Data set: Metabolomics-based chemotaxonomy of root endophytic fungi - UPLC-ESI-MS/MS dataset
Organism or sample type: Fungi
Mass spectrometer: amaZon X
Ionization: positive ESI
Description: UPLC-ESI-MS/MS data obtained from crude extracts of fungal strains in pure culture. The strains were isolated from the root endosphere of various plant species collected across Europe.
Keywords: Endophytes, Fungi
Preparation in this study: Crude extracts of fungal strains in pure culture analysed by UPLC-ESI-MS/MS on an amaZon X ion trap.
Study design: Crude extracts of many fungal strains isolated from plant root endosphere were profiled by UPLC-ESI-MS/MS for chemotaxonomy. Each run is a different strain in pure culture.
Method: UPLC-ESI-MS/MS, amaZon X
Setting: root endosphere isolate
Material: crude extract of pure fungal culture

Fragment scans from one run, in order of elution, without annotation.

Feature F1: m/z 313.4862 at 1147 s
(257.1732,999), (239.2009,965), (303.6683,879), (173.2231,831), (303.8060,656), (197.0531,498), (257.3253,463), (286.2094,449), (123.1366,415), (111.0772,399), (151.1469,309), (286.9035,282), (121.1462,248), (110.0841,221), (238.7664,219), (107.1026,218), (189.1153,218), (187.1539,181), (276.2711,152), (238.0842,139), (138.0841,129), (125.1069,125)

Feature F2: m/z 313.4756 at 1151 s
(239.1696,999), (123.1002,761), (165.0500,620), (252.9592,505), (292.7092,314), (257.0929,305), (205.0844,294), (303.1156,278), (107.0216,185), (266.7715,175), (258.2088,169), (269.1467,147), (290.2719,133), (112.8865,120), (292.1498,116), (103.0843,116), (253.9903,103), (243.1467,101), (159.2078,88), (310.3657,80), (286.9274,80), (293.1209,63)

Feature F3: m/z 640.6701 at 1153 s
(196.1190,999), (527.2766,334), (528.2178,298), (214.1013,282), (427.1809,144), (613.1594,112), (186.2206,110), (593.4829,104), (197.0881,93), (445.0284,85), (541.2769,81), (568.5264,64), (608.3029,63), (314.0525,56), (526.3046,55), (597.5234,54), (502.0237,47), (567.4918,46), (214.9902,45), (576.7726,44), (603.7109,44), (525.5843,43)

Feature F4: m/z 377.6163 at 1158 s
(253.2327,999), (159.0612,899), (171.0942,872), (157.1192,610), (309.3088,549), (361.1781,420), (351.8314,295), (251.0172,273), (370.8351,265), (199.1930,254), (223.1022,238), (295.0965,237), (193.1692,219), (225.2092,215), (159.9978,214), (293.1552,195), (358.9932,189), (318.1156,185), (251.2148,179), (308.8978,172), (282.1474,163), (307.1049,160)

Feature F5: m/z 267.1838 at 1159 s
(189.0070,999), (205.0731,633), (143.0077,432), (203.0993,235), (223.0847,105), (206.0632,104), (249.2128,88), (219.9910,72), (220.7719,66), (249.9734,65), (189.9895,61), (252.9485,48), (221.0489,41), (221.2066,36), (122.0487,33), (135.0839,31)

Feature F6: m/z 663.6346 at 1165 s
(607.3046,999), (551.1834,737), (608.4083,644), (552.2895,312), (647.1718,235), (606.1812,223), (645.5283,200), (647.3671,194), (495.2679,180), (549.2406,156), (550.2158,136), (473.1487,134), (551.2877,125), (629.4612,113), (617.6468,112), (337.2095,109), (449.2718,108), (604.4913,96), (340.1781,96), (497.2717,96), (627.4592,90), (552.5373,82)
